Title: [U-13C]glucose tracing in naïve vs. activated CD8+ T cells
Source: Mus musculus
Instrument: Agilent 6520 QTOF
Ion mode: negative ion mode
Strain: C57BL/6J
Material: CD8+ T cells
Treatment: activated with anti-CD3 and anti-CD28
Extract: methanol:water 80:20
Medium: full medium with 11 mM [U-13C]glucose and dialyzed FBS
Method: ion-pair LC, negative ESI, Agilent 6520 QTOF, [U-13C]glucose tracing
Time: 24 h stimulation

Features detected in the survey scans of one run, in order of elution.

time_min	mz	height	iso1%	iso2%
6.05	686.754	2.8e3	-	-
6.05	548.782	2.4e3	-	-
6.05	684.758	2.3e3	-	-
6.05	616.768	2.3e3	-	-
6.05	822.730	2.2e3	-	-
6.05	172.942	1.7e3	-	-
6.05	552.777	1.7e3	-	-
6.05	300.884	1.6e3	-	-
6.05	562.808	1.6e3	-	-
6.05	494.816	1.4e3	-	-
6.05	502.848	4.3e3	-	-
6.05	434.862	3.8e3	-	-
6.05	558.810	3.8e3	-	-
6.05	696.783	3.7e3	-	-
6.05	626.797	3.5e3	-	-
6.05	694.785	3.3e3	25	-
6.05	764.770	2.8e3	-	-
6.05	830.759	2.2e3	-	-
6.05	630.793	1.3e3	-	-
6.05	698.783	1.2e3	-	-
6.06	638.826	3.9e3	-	-
6.06	832.758	2.4e3	-	-
6.06	898.747	1.8e3	-	-
6.06	772.802	4.7e3	33	82
6.06	840.790	3.8e3	31	72
6.06	908.778	3.0e3	42	68
6.06	458.869	1.4e3	-	-
6.06	526.855	1.4e3	-	-
6.06	1112.732	1.3e3	65	81
6.06	730.816	2.0e3	-	-
6.06	1044.753	1.8e3	54	71
6.06	978.766	1.7e3	30	-
6.07	594.845	1.8e3	-	-
6.07	662.830	1.5e3	-	-
6.07	866.793	1.4e3	-	-
6.07	846.806	1.3e3	-	-
6.07	934.775	1.2e3	-	-
6.07	976.764	2.1e3	-	-
6.07	332.922	1.5e3	-	-
6.08	783.831	2.5e3	-	-
6.08	536.884	2.5e3	-	-
6.08	885.814	1.5e3	-	-
6.08	468.897	2.3e3	-	-
6.08	740.845	2.0e3	-	-
6.08	808.835	1.7e3	-	-
6.08	400.910	1.6e3	-	-
6.08	385.940	3.2e3	-	-
6.08	748.842	2.0e3	-	-
6.08	228.048	1.9e3	-	-
6.08	952.801	1.6e3	76	-
6.08	432.011	1.2e3	-	-
6.09	672.859	2.6e3	-	-
6.09	604.872	2.6e3	-	-
6.09	1258.747	1.5e3	-	-
6.09	1156.763	1.2e3	-	-
6.09	500.000	1.2e3	-	-
6.09	1122.770	2.7e3	-	-
6.09	816.823	1.9e3	73	-
6.09	884.815	1.7e3	-	-
6.10	986.795	4.5e3	46	38
6.10	1020.788	1.5e3	-	-
6.10	876.820	1.5e3	-	-
6.10	822.342	1.5e3	131	-
6.10	1326.736	1.2e3	78	-
6.10	1190.759	2.2e3	59	-
6.10	719.860	1.9e3	48	-
6.10	1123.770	1.3e3	85	-
6.11	787.848	3.6e3	-	-
6.11	923.822	3.5e3	-	-
6.11	890.829	2.0e3	-	-
6.11	856.833	1.9e3	-	-
6.11	1026.801	1.3e3	-	-
6.11	957.817	3.1e3	-	-
6.11	1259.746	1.2e3	-	-
6.11	1021.788	1.2e3	-	-
6.12	1054.781	3.4e3	44	43
6.12	1332.749	1.2e3	69	-
6.12	923.828	3.1e3	-	-
6.12	1127.788	2.1e3	-	-
6.12	727.956	1.8e3	-	-
6.12	795.943	1.6e3	-	-
6.12	184.059	1.6e3	-	-
6.12	388.021	1.4e3	-	-
6.12	855.835	3.8e3	-	-
6.12	659.972	2.0e3	-	-
6.12	591.982	1.9e3	-	-
6.12	456.009	1.5e3	-	-
6.12	1196.268	1.3e3	-	-
6.12	931.906	1.2e3	-	-
6.13	889.830	3.8e3	-	-
6.13	753.854	3.4e3	-	-
6.13	523.996	1.7e3	-	-
6.13	788.347	1.3e3	139	-
6.13	863.930	1.3e3	-	-
6.13	890.332	1.2e3	-	-
6.14	821.841	4.0e3	-	-
6.14	1025.804	3.0e3	58	-
6.14	991.811	2.9e3	56	-
6.14	1229.767	1.9e3	-	-
6.14	924.325	1.3e3	-	-
6.14	1264.762	1.3e3	-	-
6.14	1196.773	1.2e3	-	-
6.14	1059.799	3.0e3	-	-
6.14	1161.779	2.2e3	-	-
6.14	856.337	1.2e3	-	-
6.15	1093.792	2.6e3	-	-
6.15	250.965	1.9e3	-	-
6.15	958.319	1.3e3	-	-
6.15	1298.754	1.2e3	-	-
6.16	924.824	2.0e3	-	-
6.16	1133.325	2.0e3	-	-
6.16	1399.737	1.6e3	52	-
6.16	1094.814	1.4e3	-	-
6.16	1467.729	1.2e3	-	-
6.16	787.848	3.6e3	-	-
6.16	1263.762	2.0e3	-	-
6.16	386.940	2.0e3	-	-
6.16	1303.274	1.8e3	-	-
6.17	1473.250	1.2e3	-	-
6.17	677.960	2.6e3	-	-
6.17	1133.801	2.6e3	-	-
6.17	406.012	1.6e3	-	-
6.17	759.868	1.4e3	-	-
6.18	248.054	3.7e3	-	-
6.18	609.972	2.4e3	-	-
6.18	541.986	2.3e3	-	-
6.18	745.947	2.2e3	-	-
6.18	384.029	2.1e3	-	-
6.18	180.066	1.9e3	-	-
6.18	813.935	1.8e3	-	-
6.18	881.921	1.6e3	-	-
6.18	939.376	1.2e3	60	-
6.18	316.041	2.0e3	-	-
6.18	473.997	1.7e3	-	-
6.18	1128.783	1.3e3	-	-
6.18	992.309	1.2e3	-	-
6.19	822.841	1.9e3	-	-
6.20	1234.782	4.1e3	-	-
6.20	1026.305	1.3e3	-	-
6.20	1223.450	1.4e3	-	-
6.21	929.838	4.2e3	-	-
6.21	861.350	3.7e3	140	-
6.21	759.369	2.4e3	-	-
6.21	895.846	1.9e3	-	-
6.21	1337.764	1.5e3	-	-
6.21	1303.773	1.2e3	-	-
6.21	793.363	3.3e3	-	-
6.21	1065.314	2.6e3	115	-
6.21	827.857	1.7e3	-	-
6.21	1122.777	1.5e3	46	-
6.21	1574.715	1.2e3	44	-
6.21	895.345	3.6e3	21	-
6.21	1472.738	3.1e3	-	-
6.21	1167.298	2.3e3	23	-
6.21	1195.773	2.1e3	-	-
6.21	1235.287	1.9e3	-	-
6.21	1506.730	1.7e3	-	-
6.22	1302.769	4.1e3	25	-
6.22	1031.320	2.7e3	-	-
6.22	1303.271	1.9e3	-	-
6.22	1178.121	1.4e3	-	-
6.22	963.332	3.1e3	19	-
6.22	318.952	2.1e3	-	-
6.22	1167.795	1.6e3	24	-
6.22	1433.738	1.4e3	67	-
6.22	1291.772	1.4e3	-	-
6.22	1473.231	1.4e3	91	-
6.22	1110.135	1.2e3	-	-
6.23	997.326	3.0e3	22	-
6.23	1246.112	1.7e3	-	-
6.23	690.881	1.3e3	-	-
6.23	1155.460	1.3e3	-	-
6.23	1404.749	4.0e3	-	-
6.23	1370.758	3.0e3	-	-
6.23	1099.307	2.6e3	21	-
6.23	1201.289	2.3e3	90	-
6.23	1269.270	2.0e3	93	-
6.23	827.357	3.4e3	-	-
6.23	658.891	2.4e3	-	-
6.23	1438.745	2.3e3	-	-
6.23	1540.725	2.3e3	-	-
6.23	725.374	1.8e3	-	-
6.23	1094.793	1.7e3	-	-
6.23	1371.258	1.6e3	-	-
6.23	759.873	1.2e3	-	-
6.24	929.339	3.5e3	-	-
6.24	1297.754	1.8e3	-	-
6.24	1331.750	1.6e3	-	-
6.24	1178.130	1.5e3	-	-
6.24	1314.099	1.3e3	-	-
6.24	1166.794	4.6e3	-	-
6.24	1133.301	2.6e3	-	-
6.24	1291.436	1.5e3	-	-
6.24	1365.742	1.4e3	-	-
6.25	997.827	3.5e3	-	-
6.25	1099.809	1.6e3	-	-
6.25	754.855	1.3e3	-	-
6.25	1439.247	1.3e3	32	-
6.25	1235.785	1.2e3	-	-
6.25	1128.795	1.2e3	-	-
